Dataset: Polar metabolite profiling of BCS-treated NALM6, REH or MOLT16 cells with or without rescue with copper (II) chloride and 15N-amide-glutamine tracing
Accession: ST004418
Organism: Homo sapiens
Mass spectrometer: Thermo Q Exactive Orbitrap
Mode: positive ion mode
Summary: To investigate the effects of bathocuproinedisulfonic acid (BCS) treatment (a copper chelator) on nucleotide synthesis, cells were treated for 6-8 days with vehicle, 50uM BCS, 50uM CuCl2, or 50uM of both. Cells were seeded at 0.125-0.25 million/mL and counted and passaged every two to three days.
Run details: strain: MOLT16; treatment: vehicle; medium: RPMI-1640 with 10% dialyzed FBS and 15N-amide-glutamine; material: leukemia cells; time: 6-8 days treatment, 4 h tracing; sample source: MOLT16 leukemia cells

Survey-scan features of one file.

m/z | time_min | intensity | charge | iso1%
768.583 | 1.79 | 1.8e7 | 1 | 46
782.564 | 1.79 | 1.8e7 | 1 | 49
786.595 | 1.79 | 1.7e7 | 1 | 49
758.563 | 1.79 | 1.1e7 | 1 | 50
788.610 | 1.79 | 1.0e7 | 1 | 46
746.603 | 1.79 | 6.5e6 | 1 | 51
792.585 | 1.79 | 4.1e6 | 1 | 50
84.509 | 1.79 | 3.0e6 | 1 | 14
772.578 | 1.79 | 1.4e6 | 1 | 43
84.620 | 1.79 | 1.4e6 | - | -
81.394 | 1.79 | 1.3e6 | - | -
780.584 | 1.79 | 1.2e6 | - | -
830.566 | 1.79 | 1.0e6 | 1 | 66
718.570 | 1.82 | 9.4e6 | 1 | 47
746.567 | 1.82 | 4.2e6 | 1 | 45
772.614 | 1.82 | 1.4e6 | 1 | 43
766.532 | 1.82 | 1.2e6 | 1 | 52
756.546 | 1.82 | 1.0e6 | 1 | 46
706.534 | 1.84 | 2.9e6 | 1 | 37
730.535 | 1.84 | 1.7e6 | 1 | 44
780.548 | 1.84 | 1.6e6 | 1 | 51
778.568 | 1.84 | 1.3e6 | - | -
720.549 | 1.84 | 1.0e6 | 1 | 46
724.548 | 1.84 | 1.0e6 | - | -
393.285 | 1.86 | 1.1e7 | 1 | 23
442.036 | 1.86 | 7.9e6 | 1 | 17
376.258 | 1.86 | 5.7e6 | 1 | 27
680.517 | 1.86 | 1.9e6 | 1 | 40
434.311 | 1.86 | 1.9e6 | 1 | 22
703.570 | 1.89 | 6.6e6 | 1 | 44
311.184 | 1.89 | 4.9e6 | 1 | 18
474.009 | 1.89 | 2.8e6 | 1 | 20
343.152 | 1.89 | 1.5e6 | 1 | 23
470.068 | 1.89 | 1.2e6 | - | -
163.076 | 1.91 | 4.9e6 | 1 | 10
239.127 | 1.91 | 2.4e6 | 1 | 18
701.554 | 1.91 | 1.3e6 | - | -
360.179 | 1.91 | 1.1e6 | 1 | 24
118.065 | 1.91 | 1.0e6 | - | -
149.060 | 1.94 | 2.1e7 | 1 | 11
315.122 | 1.94 | 6.5e6 | 1 | 18
332.148 | 1.96 | 5.5e6 | 1 | 20
524.372 | 2.01 | 2.1e6 | 1 | 31
264.078 | 2.03 | 1.2e6 | 1 | 16
496.340 | 2.06 | 1.4e6 | 1 | 27
335.105 | 2.08 | 2.5e6 | 1 | 16
160.043 | 2.08 | 2.1e6 | 1 | 5
176.071 | 2.08 | 1.1e6 | - | -
226.180 | 2.16 | 5.3e6 | 1 | 13
244.190 | 2.16 | 3.0e6 | 1 | 15
380.035 | 2.18 | 1.1e6 | 1 | 18
348.063 | 2.20 | 9.3e6 | 1 | 15
459.067 | 2.20 | 3.0e6 | 1 | 22
343.294 | 2.23 | 1.0e6 | 1 | 21
124.087 | 2.33 | 1.7e6 | - | -
249.134 | 2.33 | 1.1e6 | 1 | 15
238.082 | 2.40 | 1.8e7 | 1 | 11
239.148 | 2.40 | 2.7e6 | 1 | 11
432.085 | 2.40 | 1.2e6 | 1 | 23
137.071 | 2.42 | 5.1e6 | 1 | 9
325.102 | 2.42 | 3.9e6 | 1 | 18
192.160 | 2.42 | 3.1e6 | 1 | 10
460.082 | 2.42 | 1.6e6 | 1 | 21
338.097 | 2.42 | 1.2e6 | - | -
239.066 | 2.45 | 4.4e8 | 1 | 11
195.077 | 2.45 | 2.9e7 | 1 | 11
177.066 | 2.45 | 4.5e6 | 1 | 8
121.076 | 2.45 | 4.0e6 | - | -
240.063 | 2.45 | 2.9e6 | - | -
336.064 | 2.45 | 2.6e6 | 1 | 13
120.068 | 2.45 | 1.9e6 | - | -
215.978 | 2.45 | 1.3e6 | - | -
151.087 | 2.45 | 1.1e6 | - | -
287.232 | 2.45 | 1.1e6 | - | -
149.071 | 2.47 | 2.1e7 | 1 | 9
133.076 | 2.47 | 7.9e6 | 1 | 10
446.992 | 2.47 | 2.4e6 | 1 | 16
124.087 | 2.47 | 2.0e6 | - | -
462.966 | 2.47 | 1.3e6 | 1 | 19
114.091 | 2.47 | 9.9e5 | - | -
167.082 | 2.54 | 9.1e7 | 1 | 9
136.063 | 2.54 | 1.8e6 | - | -
355.112 | 2.57 | 5.9e6 | 1 | 17
377.094 | 2.57 | 1.7e6 | 1 | 20
470.068 | 2.57 | 1.2e6 | 1 | 24
169.097 | 2.59 | 7.7e6 | 1 | 9
279.096 | 2.69 | 2.4e6 | 1 | 18
197.092 | 2.69 | 1.8e6 | - | -
366.074 | 2.72 | 5.4e6 | 1 | 18
170.045 | 2.72 | 2.8e6 | 1 | 9
294.053 | 2.72 | 2.0e6 | - | -
151.097 | 2.72 | 1.4e6 | - | -
323.086 | 2.74 | 1.0e7 | 1 | 15
351.081 | 2.74 | 4.6e6 | 1 | 17
124.063 | 2.74 | 3.1e6 | 1 | 7
251.102 | 2.74 | 2.1e6 | 1 | 17
188.056 | 2.79 | 1.5e6 | 1 | 13
227.066 | 2.89 | 2.6e6 | - | -
212.056 | 2.89 | 1.6e6 | - | -
183.077 | 2.91 | 6.6e6 | 1 | 7
201.087 | 2.91 | 2.7e6 | 1 | 10
102.055 | 2.94 | 1.2e7 | 1 | 4
155.082 | 2.96 | 1.1e7 | 1 | 7
256.092 | 2.96 | 4.8e6 | 1 | 12
554.105 | 2.96 | 3.3e6 | - | -
341.042 | 2.96 | 2.8e6 | 1 | 14
83.060 | 2.96 | 1.6e6 | - | -
417.020 | 2.96 | 1.5e6 | 1 | 21
250.118 | 2.96 | 1.1e6 | 1 | 13
166.098 | 2.98 | 3.5e7 | 1 | 9
123.055 | 2.98 | 2.4e6 | - | -
200.056 | 3.01 | 1.8e6 | 1 | 10
124.087 | 3.01 | 9.8e5 | - | -
190.098 | 3.03 | 2.4e6 | 1 | 11
144.982 | 3.06 | 1.5e6 | - | -
192.087 | 3.11 | 3.8e6 | 1 | 7
271.092 | 3.11 | 1.1e6 | - | -
313.102 | 3.15 | 6.2e6 | 1 | 14
445.108 | 3.18 | 2.4e6 | - | -
340.112 | 3.18 | 2.0e6 | 1 | 17
136.087 | 3.20 | 1.5e6 | - | -
166.098 | 3.28 | 3.1e7 | - | -
185.092 | 3.40 | 6.0e7 | 1 | 9
373.122 | 3.40 | 2.2e6 | - | -
290.086 | 3.42 | 2.2e7 | 1 | 13
477.949 | 3.42 | 8.0e6 | 1 | 17
306.081 | 3.42 | 2.1e6 | 1 | 12
288.070 | 3.42 | 1.8e6 | 1 | 11
594.041 | 3.42 | 1.3e6 | 1 | 30
482.905 | 3.45 | 1.1e6 | - | -
170.081 | 3.47 | 2.0e6 | 1 | 10
113.071 | 3.54 | 3.3e7 | 1 | 6
95.060 | 3.57 | 4.3e6 | 1 | 6
878.873 | 3.57 | 2.6e6 | 1 | 37
667.009 | 3.57 | 1.7e6 | - | -
131.034 | 3.57 | 1.4e6 | - | -
124.087 | 3.59 | 1.5e6 | - | -
127.087 | 3.59 | 1.4e6 | - | -
466.906 | 3.62 | 3.1e6 | 1 | 20
279.058 | 3.62 | 1.9e6 | 1 | 12
359.107 | 3.62 | 1.2e6 | - | -
873.917 | 3.64 | 3.4e6 | 1 | 40
168.066 | 3.66 | 1.8e6 | 1 | 10
243.097 | 3.66 | 1.7e6 | 1 | 11
450.932 | 3.69 | 1.0e7 | 1 | 17
186.076 | 3.69 | 1.1e6 | - | -
124.087 | 3.74 | 1.1e6 | - | -
846.898 | 3.76 | 1.1e6 | 1 | 36
343.112 | 3.78 | 1.3e7 | 1 | 16
213.087 | 3.78 | 5.1e6 | - | -
445.977 | 3.81 | 1.3e8 | - | -
447.972 | 3.81 | 1.7e7 | - | -
410.939 | 3.83 | 2.6e6 | - | -
342.026 | 3.83 | 1.5e6 | - | -
335.105 | 3.83 | 1.2e6 | 1 | 14
324.016 | 3.83 | 1.0e6 | - | -
359.053 | 3.83 | 1.0e6 | - | -
230.065 | 3.86 | 3.6e6 | - | -
172.061 | 3.88 | 4.7e6 | 1 | 8
232.081 | 3.88 | 3.1e6 | 1 | 12
171.077 | 3.95 | 1.7e6 | 1 | 10
180.087 | 3.98 | 1.3e7 | 1 | 7
215.102 | 3.98 | 4.9e6 | - | -
446.980 | 4.00 | 2.4e7 | - | -
104.071 | 4.00 | 1.3e6 | - | -
301.102 | 4.03 | 2.1e6 | 1 | 15
259.080 | 4.03 | 1.3e6 | 1 | 15
130.050 | 4.12 | 3.2e6 | 1 | 6
448.975 | 4.12 | 3.2e6 | - | -
151.087 | 4.12 | 1.0e6 | - | -
124.087 | 4.15 | 1.1e6 | - | -
257.076 | 4.22 | 1.1e8 | 1 | 11
143.082 | 4.22 | 1.1e7 | 1 | 7
136.062 | 4.22 | 8.7e6 | 1 | 5
125.071 | 4.31 | 1.6e6 | 1 | 9
841.943 | 4.34 | 1.9e6 | 1 | 44
89.997 | 4.34 | 1.3e6 | - | -
117.085 | 4.43 | 3.9e6 | - | -
120.081 | 4.55 | 1.6e6 | - | -
289.054 | 4.58 | 1.5e7 | 1 | 13
192.087 | 4.65 | 1.6e6 | 1 | 10
89.997 | 4.65 | 1.6e6 | - | -
201.087 | 4.70 | 2.2e6 | 1 | 12
124.087 | 4.70 | 1.0e6 | - | -
166.086 | 4.82 | 1.5e7 | - | -
148.061 | 4.82 | 1.4e7 | - | -
176.114 | 4.84 | 2.4e7 | - | -
129.105 | 4.87 | 1.6e7 | - | -
120.081 | 4.87 | 6.7e6 | 1 | 7
175.110 | 4.87 | 1.9e6 | - | -
167.090 | 4.89 | 1.3e6 | - | -
128.101 | 4.89 | 1.1e6 | 1 | 16
220.118 | 4.94 | 3.0e6 | 1 | 11
544.034 | 4.94 | 2.2e6 | 1 | 27
413.993 | 4.94 | 1.6e6 | - | -
120.066 | 5.01 | 2.9e6 | - | -
120.081 | 5.04 | 4.3e6 | - | -
186.076 | 5.04 | 3.4e6 | 1 | 9
157.061 | 5.04 | 2.7e6 | - | -
414.034 | 5.08 | 1.1e6 | - | -
